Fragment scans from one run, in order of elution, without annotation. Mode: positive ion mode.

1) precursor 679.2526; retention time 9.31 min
{365.1376, 100}|{337.1099, 41}|{366.1422, 35}|{339.1000, 17}|{283.2414, 16}|{676.6060, 14}|{203.1524, 14}|{365.0625, 13}|{283.2645, 13}|{366.1007, 11}|{237.1347, 10}|{338.1039, 10}|{677.2888, 10}|{677.5283, 10}|{317.0596, 10}|{677.4991, 10}|{167.1070, 9}|{161.1036, 9}|{170.1227, 9}|{159.1202, 9}|{366.0378, 8}|{283.2034, 8}

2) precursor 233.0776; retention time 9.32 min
{233.0790, 100}|{160.9848, 13}

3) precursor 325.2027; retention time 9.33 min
{325.2003, 100}|{212.0712, 14}|{307.1786, 11}|{269.1417, 10}|{266.2949, 10}|{196.9497, 4}

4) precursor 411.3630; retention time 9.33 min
{409.3004, 100}|{409.3402, 92}|{173.0921, 62}|{289.2083, 50}|{235.1399, 48}|{203.1700, 46}|{409.2299, 46}|{239.1903, 45}|{165.1733, 43}|{233.2257, 43}|{177.1509, 40}|{377.2761, 40}|{391.3026, 39}|{395.3608, 35}|{145.0968, 33}|{269.1704, 33}|{295.1629, 31}

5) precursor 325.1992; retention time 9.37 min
{325.1971, 100}|{265.2343, 14}|{221.0261, 12}|{269.1115, 11}|{267.1069, 10}|{119.0832, 9}|{149.0583, 4}|{147.1936, 3}

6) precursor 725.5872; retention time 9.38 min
{725.5842, 100}|{723.5710, 20}|{284.2501, 5}|{227.1218, 4}|{663.4490, 4}|{309.2678, 3}|{367.2250, 3}|{685.4217, 3}|{283.2585, 3}|{175.1468, 3}|{247.1968, 3}|{181.1456, 3}|{680.4567, 3}|{723.4521, 3}|{371.2570, 2}|{545.3909, 2}|{225.1005, 2}|{241.1945, 2}|{443.2866, 2}|{397.3372, 2}|{271.1382, 2}|{291.2279, 2}

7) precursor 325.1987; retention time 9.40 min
{325.1943, 100}|{251.1545, 12}|{261.9075, 10}|{307.1709, 9}|{95.0827, 7}

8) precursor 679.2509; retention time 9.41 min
{365.1350, 100}|{677.4904, 34}|{676.5995, 27}|{677.6271, 22}|{677.5399, 21}|{337.0901, 16}|{284.2710, 16}|{366.1409, 15}|{283.2602, 14}|{338.1190, 14}|{239.1555, 12}|{354.1740, 10}|{676.5246, 10}|{175.1487, 9}|{361.2295, 9}|{312.2140, 9}|{199.1717, 7}|{243.1590, 7}|{213.1091, 7}|{197.1892, 7}|{215.1611, 7}|{399.3162, 7}

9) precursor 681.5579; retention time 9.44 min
{681.5636, 100}|{365.1281, 52}|{337.1049, 37}|{679.5520, 26}|{366.1407, 21}|{679.4994, 12}|{367.1447, 7}|{307.2667, 6}|{133.0855, 5}|{679.4094, 5}|{367.0384, 5}|{338.0970, 5}|{309.2630, 5}|{678.5173, 5}|{95.0470, 5}|{367.3210, 4}|{279.1869, 4}|{378.2019, 4}|{239.1496, 4}|{401.2192, 4}|{297.2402, 4}|{127.0664, 4}

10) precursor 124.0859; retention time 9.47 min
{124.0858, 100}|{124.0348, 14}|{123.0900, 10}

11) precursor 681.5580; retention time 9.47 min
{681.5567, 100}|{365.1412, 34}|{337.1021, 23}|{679.5438, 22}|{366.1420, 20}|{338.1122, 12}|{367.1381, 8}|{279.1582, 7}|{309.2803, 6}|{297.1632, 6}|{678.5464, 5}|{283.2518, 5}|{273.1014, 5}|{139.1143, 4}|{163.0774, 4}|{225.0884, 4}|{244.0719, 4}|{295.3115, 4}|{187.1436, 4}|{99.0802, 4}|{338.0590, 4}|{369.1704, 4}

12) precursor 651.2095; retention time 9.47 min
{337.1046, 100}|{337.0726, 30}|{338.1081, 24}|{338.0630, 9}|{338.2740, 8}|{317.2481, 7}|{137.0983, 7}|{255.2283, 7}|{255.1575, 6}|{165.0777, 6}|{315.2728, 6}|{313.1682, 6}|{259.0789, 5}|{256.1936, 5}|{411.3548, 5}|{261.1598, 5}|{229.1534, 5}|{339.1427, 4}|{483.3082, 4}|{203.1474, 4}|{612.4187, 4}|{278.2188, 4}

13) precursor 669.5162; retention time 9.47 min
{669.5262, 100}|{364.2313, 9}|{172.1167, 9}|{652.5674, 8}|{229.1432, 7}|{227.1139, 7}|{118.0776, 7}|{667.4933, 7}|{175.1335, 6}|{189.1129, 6}|{429.3614, 6}|{667.5599, 6}|{325.1682, 6}|{359.0341, 6}|{384.1953, 5}|{395.3259, 5}|{365.1229, 5}|{493.3702, 5}|{280.2645, 5}|{667.3489, 5}|{283.2571, 5}|{255.1894, 4}

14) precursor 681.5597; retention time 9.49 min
{681.5638, 100}|{365.1381, 27}|{679.5609, 17}|{337.0993, 16}|{366.1418, 9}|{678.5078, 7}|{528.4316, 4}|{338.0874, 4}|{243.1591, 4}|{173.1346, 3}|{367.1318, 3}|{265.1423, 3}|{203.1734, 3}|{285.2328, 3}|{331.2293, 3}|{366.0634, 3}|{383.2895, 3}|{333.9059, 3}|{367.2603, 3}|{446.2473, 3}|{237.1667, 3}|{341.3070, 3}

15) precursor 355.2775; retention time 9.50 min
{195.1180, 100}|{303.1292, 71}|{222.0453, 61}|{353.0199, 56}|{299.1480, 39}|{206.0768, 15}

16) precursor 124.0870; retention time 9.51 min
{124.0885, 100}|{98.3940, 3}

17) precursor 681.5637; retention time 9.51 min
{681.5628, 100}|{365.1329, 38}|{337.1044, 17}|{366.1419, 15}|{679.5320, 9}|{678.5354, 6}|{309.2815, 4}|{400.2953, 3}|{365.0011, 3}|{367.1537, 3}|{337.0627, 3}|{167.0734, 3}|{679.4399, 3}|{194.0799, 3}|{113.1364, 3}|{255.1328, 2}|{341.1786, 2}|{367.3444, 2}|{677.5944, 2}|{299.2264, 2}|{242.2132, 2}|{361.2379, 2}

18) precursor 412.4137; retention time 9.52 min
{97.0852, 100}|{121.0993, 97}|{296.2825, 93}|{394.3710, 93}|{128.1027, 83}|{127.1134, 64}|{219.2014, 64}|{242.1658, 50}|{369.3735, 31}|{336.3447, 28}

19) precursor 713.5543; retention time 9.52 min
{710.6115, 100}|{233.1715, 61}|{175.1289, 54}|{711.5402, 53}|{172.0931, 44}|{441.3770, 43}|{447.2900, 43}|{349.2531, 38}|{109.1038, 38}|{506.3503, 35}|{201.1411, 35}|{99.0700, 34}|{237.0829, 34}|{163.0736, 33}|{461.2809, 33}|{234.1776, 32}|{311.2169, 31}|{436.3535, 29}|{679.4224, 29}|{117.0919, 29}|{709.5906, 28}|{390.2492, 28}

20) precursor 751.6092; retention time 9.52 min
{751.6030, 100}|{227.1954, 14}|{284.2694, 10}|{283.2685, 8}|{748.6506, 7}|{177.1555, 7}|{749.5067, 7}|{411.3637, 7}|{309.2824, 6}|{191.1836, 6}|{748.5814, 6}|{262.2623, 6}|{228.2025, 5}|{423.3802, 5}|{95.0916, 5}|{227.1604, 5}|{325.2760, 5}|{747.5590, 5}|{411.2668, 5}|{749.5479, 5}|{133.0524, 5}|{309.2482, 5}

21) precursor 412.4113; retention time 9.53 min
{412.4081, 100}|{184.1562, 24}|{100.0746, 23}|{410.3105, 23}|{410.3678, 20}|{227.1674, 19}|{394.4001, 19}|{111.1093, 17}|{227.1216, 16}|{254.1992, 15}|{205.1763, 14}|{312.2327, 12}|{215.2515, 12}|{370.0975, 10}|{199.9662, 8}|{107.0729, 7}

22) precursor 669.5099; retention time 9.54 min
{669.5186, 100}|{383.2352, 9}|{667.4998, 8}|{365.1383, 8}|{655.5132, 8}|{469.3410, 7}|{652.5712, 7}|{235.1151, 6}|{313.2701, 6}|{280.1849, 6}|{395.3294, 5}|{399.3116, 5}|{187.1265, 5}|{235.1768, 5}|{292.2326, 5}|{326.2039, 5}|{95.0850, 5}|{374.2665, 4}|{323.2711, 4}|{324.2499, 4}|{650.5521, 4}|{652.4881, 4}

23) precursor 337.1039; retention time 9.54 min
{337.1001, 100}|{222.9165, 5}|{335.0679, 5}|{175.1066, 5}|{319.2086, 4}|{269.2703, 3}|{207.2057, 3}|{132.0089, 1}

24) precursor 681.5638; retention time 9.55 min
{681.5640, 100}|{365.1326, 48}|{337.1048, 16}|{366.1378, 8}|{679.5245, 7}|{679.5515, 5}|{284.2593, 4}|{283.2692, 3}|{309.2685, 3}|{379.2592, 3}|{678.5325, 3}|{425.3154, 3}|{367.1377, 2}|{337.0075, 2}|{195.0947, 2}|{679.0955, 2}|{242.2024, 2}|{261.2206, 2}|{679.4606, 2}|{347.1808, 2}|{221.1358, 2}|{239.1309, 2}

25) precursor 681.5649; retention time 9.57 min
{681.5633, 100}|{365.1317, 44}|{337.1000, 16}|{366.1317, 9}|{338.1074, 8}|{309.2793, 4}|{678.5228, 4}|{367.1367, 4}|{297.1480, 4}|{679.5422, 3}|{283.2530, 3}|{314.2284, 3}|{365.0123, 3}|{275.2628, 3}|{679.5035, 3}|{678.5948, 2}|{209.1110, 2}|{379.2580, 2}|{679.6260, 2}|{139.0697, 2}|{283.2775, 2}|{309.2496, 2}

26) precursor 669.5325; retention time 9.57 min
{365.1328, 100}|{667.5430, 99}|{667.5753, 57}|{667.4708, 55}|{325.1895, 54}|{604.2814, 54}|{216.1752, 48}|{506.3278, 45}|{339.2719, 44}|{257.0587, 41}|{341.3223, 39}|{345.1926, 39}|{387.2755, 38}|{666.3467, 38}|{482.4124, 37}|{295.2102, 35}|{654.3467, 35}|{600.5991, 34}|{665.5773, 34}|{246.9600, 34}|{327.0926, 33}|{151.1152, 32}

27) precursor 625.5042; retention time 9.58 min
{625.5021, 100}|{623.4667, 10}|{411.3795, 10}|{267.2719, 10}|{157.0915, 9}|{203.1680, 9}|{563.3223, 9}|{167.1123, 8}|{250.2402, 8}|{180.9961, 8}|{605.5377, 8}|{279.1968, 8}|{569.3295, 8}|{387.2057, 8}|{340.3480, 7}|{355.2668, 7}|{117.0941, 7}|{622.4893, 7}|{278.1613, 7}|{317.1775, 7}|{395.3372, 7}|{323.2272, 7}

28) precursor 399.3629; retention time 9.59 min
{399.3604, 100}|{109.0643, 15}|{97.0676, 13}|{381.3654, 6}|{397.3476, 6}|{289.2814, 6}|{397.3731, 6}|{287.2387, 5}|{177.1492, 5}|{126.1114, 5}|{253.2715, 4}|{199.1550, 4}|{217.2043, 4}|{326.2854, 4}|{123.1134, 4}|{147.1123, 4}|{159.1201, 3}|{233.0735, 3}|{248.2454, 3}|{328.3369, 3}|{342.3284, 3}|{227.1866, 3}

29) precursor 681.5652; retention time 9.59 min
{681.5690, 100}|{365.1417, 28}|{337.1100, 25}|{366.1328, 7}|{309.2798, 6}|{679.5339, 5}|{338.1121, 4}|{337.0109, 3}|{620.4194, 3}|{288.2301, 3}|{679.6143, 3}|{284.2685, 2}|{333.1681, 2}|{427.2785, 2}|{355.2394, 2}|{203.1802, 2}|{380.2426, 2}|{678.6033, 2}|{354.2744, 2}|{286.2403, 2}|{379.3239, 2}|{401.2471, 2}

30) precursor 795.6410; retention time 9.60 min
{793.5559, 100}|{792.5921, 66}|{310.2868, 50}|{185.1426, 42}|{159.1130, 40}|{777.4818, 40}|{792.6987, 38}|{355.2104, 34}|{241.1993, 32}|{284.2556, 32}|{793.2815, 32}|{792.4872, 31}|{793.6345, 31}|{383.2040, 28}|{309.2836, 27}|{381.1758, 27}|{494.3611, 27}|{181.1258, 26}|{324.1906, 25}|{379.2916, 25}|{376.3444, 24}|{587.5464, 24}

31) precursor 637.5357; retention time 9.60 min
{637.5432, 100}|{325.2034, 18}|{225.1602, 11}|{325.1508, 10}|{635.5182, 9}|{243.1799, 7}|{405.3443, 7}|{409.3226, 7}|{218.1479, 7}|{357.2710, 7}|{240.1321, 7}|{634.4982, 6}|{634.5607, 6}|{284.2734, 6}|{633.5859, 6}|{292.1658, 6}|{296.1964, 6}|{159.1386, 6}|{617.5168, 6}|{634.4559, 6}|{229.1221, 6}|{111.0803, 6}

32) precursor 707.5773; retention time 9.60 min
{707.5818, 100}|{365.1310, 26}|{283.2693, 7}|{365.0945, 6}|{255.2100, 5}|{193.1575, 5}|{227.1843, 5}|{219.1723, 5}|{442.3052, 5}|{175.1151, 4}|{176.1303, 4}|{225.0466, 4}|{117.0901, 4}|{228.2148, 4}|{310.2582, 4}|{395.3625, 4}|{327.2622, 4}|{157.1119, 4}|{626.4678, 4}|{147.0970, 4}|{227.2039, 4}|{397.3766, 4}

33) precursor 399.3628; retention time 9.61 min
{399.3596, 100}|{303.3086, 13}|{163.1663, 12}|{204.1450, 11}|{109.0647, 10}|{287.1754, 10}|{191.1839, 10}|{337.0886, 10}|{163.1463, 9}|{149.1342, 9}|{163.0762, 9}|{169.1021, 9}|{300.1642, 9}|{397.3724, 8}|{189.1533, 7}|{213.1698, 7}|{219.2134, 7}|{352.1809, 7}|{164.1235, 6}|{199.1497, 6}|{397.3023, 6}|{149.0942, 5}

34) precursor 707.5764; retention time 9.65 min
{707.5804, 100}|{365.1313, 39}|{227.1991, 16}|{283.2526, 11}|{366.1421, 7}|{705.5468, 6}|{86.0981, 5}|{175.1355, 5}|{207.0151, 5}|{283.2173, 5}|{519.3003, 4}|{703.5900, 4}|{95.0811, 4}|{705.5145, 4}|{180.9969, 4}|{323.2145, 4}|{313.2180, 4}|{255.2187, 4}|{323.2614, 4}|{393.3482, 4}|{561.4168, 4}|{411.3557, 4}

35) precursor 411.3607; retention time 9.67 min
{411.3564, 100}|{275.2772, 14}|{215.1389, 11}|{158.1569, 10}|{276.2692, 9}|{211.1262, 8}|{383.2620, 8}|{179.1832, 7}|{341.2801, 7}|{125.1302, 7}|{255.0466, 7}|{163.1120, 7}|{263.8405, 7}|{371.8956, 7}|{257.2367, 7}|{409.2699, 7}|{131.0829, 7}|{409.3192, 6}|{203.1611, 6}|{137.1274, 6}|{110.0988, 5}|{272.2004, 5}

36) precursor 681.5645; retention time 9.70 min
{681.5590, 100}|{365.1375, 36}|{366.1307, 9}|{337.1015, 8}|{309.2805, 6}|{365.0638, 5}|{679.5005, 5}|{379.2341, 5}|{678.6105, 4}|{679.5593, 4}|{233.0973, 2}|{297.1847, 2}|{367.1486, 2}|{361.2290, 2}|{336.8070, 2}|{364.9482, 2}|{507.3895, 2}|{222.1616, 2}|{177.1575, 2}|{273.2501, 2}|{275.1928, 2}|{336.9531, 2}

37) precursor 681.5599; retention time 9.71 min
{681.5642, 100}|{365.1369, 25}|{337.1092, 15}|{366.1382, 11}|{309.2773, 7}|{284.2651, 5}|{177.1134, 3}|{475.3759, 3}|{380.2538, 3}|{121.1016, 3}|{155.1111, 3}|{679.5629, 3}|{285.1736, 3}|{219.1253, 3}|{113.0937, 2}|{645.5671, 2}|{311.2921, 2}|{367.1486, 2}|{383.3339, 2}|{297.1671, 2}|{446.8920, 2}|{678.5764, 2}

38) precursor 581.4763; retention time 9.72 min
{581.4682, 100}|{262.2533, 45}|{562.5143, 37}|{563.5160, 21}|{263.2489, 18}|{250.2529, 10}|{264.2585, 10}|{544.5202, 9}|{280.2660, 9}|{280.2403, 9}|{545.5062, 9}|{564.5128, 9}|{564.5452, 9}|{281.2757, 8}|{565.5196, 7}|{532.4774, 7}|{109.0920, 6}|{277.2177, 6}|{370.3638, 6}|{544.4849, 6}|{245.2278, 6}|{262.1885, 5}

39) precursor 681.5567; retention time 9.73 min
{681.5580, 100}|{365.1321, 52}|{337.1042, 31}|{366.1374, 19}|{367.1356, 10}|{309.2740, 7}|{679.5460, 7}|{365.0792, 6}|{173.1236, 5}|{115.0800, 4}|{283.2509, 4}|{369.3534, 4}|{395.4117, 4}|{261.2321, 4}|{435.2508, 4}|{191.1843, 4}|{679.5861, 4}|{283.1481, 4}|{391.2844, 4}|{338.1137, 3}|{633.5069, 3}|{396.3402, 3}

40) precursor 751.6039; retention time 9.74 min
{751.6039, 100}|{262.2544, 4}|{470.2983, 4}|{747.8704, 4}|{247.1716, 4}|{627.3186, 3}|{609.4520, 3}|{227.1978, 3}|{735.5562, 3}|{260.2339, 3}|{227.1371, 3}|{303.0101, 3}|{437.1615, 3}|{541.2757, 3}|{297.2098, 3}|{467.9260, 3}|{255.8828, 3}|{564.3958, 3}|{423.4247, 3}|{310.2859, 3}|{494.3404, 3}|{416.3408, 2}

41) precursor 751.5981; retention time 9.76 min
{751.5876, 100}|{309.2674, 7}|{291.1854, 4}|{322.2307, 4}|{283.2552, 3}|{311.2969, 3}|{426.4755, 3}|{207.1391, 3}|{328.2815, 3}|{294.2086, 3}|{709.3954, 3}|{149.1258, 3}|{736.6036, 3}|{127.1088, 3}|{555.4384, 3}|{732.5694, 3}|{311.2694, 3}|{309.1531, 3}|{310.2871, 3}|{266.2184, 3}|{748.6360, 3}|{241.2082, 2}

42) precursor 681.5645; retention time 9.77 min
{681.5646, 100}|{365.1291, 36}|{337.0956, 16}|{365.0834, 6}|{338.1125, 6}|{366.1424, 6}|{366.1302, 6}|{366.0974, 5}|{679.5453, 4}|{309.2397, 4}|{309.2756, 4}|{678.5265, 3}|{678.5840, 3}|{679.4568, 3}|{284.2491, 3}|{425.3003, 2}|{339.1151, 2}|{281.1094, 2}|{367.0980, 2}|{124.0868, 2}|{379.2479, 2}|{491.3690, 2}

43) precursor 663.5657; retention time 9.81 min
{283.2574, 100}|{495.2773, 100}|{256.2730, 81}|{661.4409, 80}|{251.1692, 79}|{284.2595, 74}|{175.1563, 66}|{185.1207, 66}|{119.0875, 65}|{212.8309, 61}|{159.0877, 59}|{239.1802, 59}|{95.0860, 56}|{592.4765, 55}|{179.1341, 51}|{176.1177, 49}|{467.2661, 48}|{571.5099, 47}|{267.1712, 42}|{661.5773, 42}|{387.3908, 40}|{337.0946, 39}

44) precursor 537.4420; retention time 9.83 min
{537.4432, 100}|{504.3443, 8}|{516.4285, 8}|{336.8020, 7}|{337.1215, 7}|{355.0753, 7}|{489.8050, 7}|{490.7876, 7}|{219.2150, 6}|{198.1324, 6}|{299.2734, 6}|{471.3722, 6}|{264.2551, 6}|{508.7653, 5}|{520.4802, 5}|{223.0595, 5}|{519.5547, 5}|{521.4981, 4}

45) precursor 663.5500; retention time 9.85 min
{663.5460, 100}|{365.1528, 5}|{349.1082, 5}|{107.0798, 4}|{325.2009, 4}|{365.1247, 4}|{283.2087, 4}|{271.2330, 4}|{365.2392, 3}|{347.1543, 3}|{325.1418, 3}|{258.2346, 3}|{661.6245, 3}|{311.2609, 3}|{661.5464, 3}|{661.4940, 2}|{310.2794, 2}|{183.1401, 2}|{285.2423, 2}|{321.2551, 2}|{660.6385, 2}|{461.2786, 2}

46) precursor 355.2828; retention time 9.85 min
{355.2779, 100}|{353.2764, 17}|{135.0728, 14}|{141.0786, 14}|{149.1295, 14}|{335.9458, 13}|{265.2186, 12}|{353.0085, 10}|{279.1572, 8}|{352.7112, 5}

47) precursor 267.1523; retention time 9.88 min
{267.1544, 100}|{209.0456, 11}|{249.1498, 10}|{249.2170, 10}|{249.1017, 9}|{209.1220, 5}

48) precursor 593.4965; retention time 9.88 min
{591.4191, 100}|{125.1290, 79}|{591.4980, 62}|{241.2226, 59}|{590.4055, 59}|{251.1334, 57}|{412.3431, 57}|{429.3632, 48}|{453.0212, 43}|{366.1357, 38}|{337.1092, 36}|{413.3679, 36}|{590.0640, 34}|{284.2626, 26}|{572.2366, 19}

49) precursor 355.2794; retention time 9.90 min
{355.2832, 100}|{292.8143, 8}|{109.1069, 7}|{338.3375, 6}|{334.1639, 6}|{179.1463, 3}

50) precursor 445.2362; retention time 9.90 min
{443.3220, 100}|{315.0910, 49}|{179.0706, 47}|{95.0668, 44}|{177.0306, 42}|{333.1128, 40}|{287.0992, 38}|{259.0473, 32}|{278.7954, 32}|{258.9952, 28}|{337.1049, 27}|{101.0126, 27}|{261.1137, 27}|{389.1523, 22}|{377.2970, 20}|{259.0240, 19}|{319.9707, 14}

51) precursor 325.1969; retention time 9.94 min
{323.2436, 100}|{158.9651, 90}|{235.0752, 75}

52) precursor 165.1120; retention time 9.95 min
{165.1106, 100}|{125.0855, 15}|{83.0501, 13}|{148.0880, 13}|{107.0592, 10}|{125.0665, 10}|{84.9584, 8}|{149.0555, 8}|{143.0097, 4}

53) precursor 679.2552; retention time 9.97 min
{365.1355, 100}|{337.1013, 54}|{366.1365, 39}|{365.0437, 8}|{338.1105, 6}|{250.9412, 3}|{141.0880, 3}|{339.1159, 3}|{275.1254, 3}|{278.9308, 3}|{205.0937, 2}|{318.8994, 2}|{591.9725, 2}|{310.8977, 2}|{355.1289, 2}|{91.0536, 2}|{248.1170, 2}|{243.1215, 2}|{95.0818, 2}|{107.0879, 2}|{283.2456, 2}|{224.8918, 2}

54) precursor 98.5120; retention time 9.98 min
{87.0056, 100}|{97.0114, 32}|{95.0121, 24}|{86.0284, 23}

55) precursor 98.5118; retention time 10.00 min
{98.5118, 100}|{87.0049, 30}|{93.5049, 15}|{88.9504, 13}|{87.0591, 6}|{90.2661, 4}

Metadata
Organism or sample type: Homo sapiens
Mass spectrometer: maXis
Clinical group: deceased
Material: skin swab
Extract: 80% methanol
Method: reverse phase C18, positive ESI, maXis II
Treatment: decomposition of donor body outdoors
Data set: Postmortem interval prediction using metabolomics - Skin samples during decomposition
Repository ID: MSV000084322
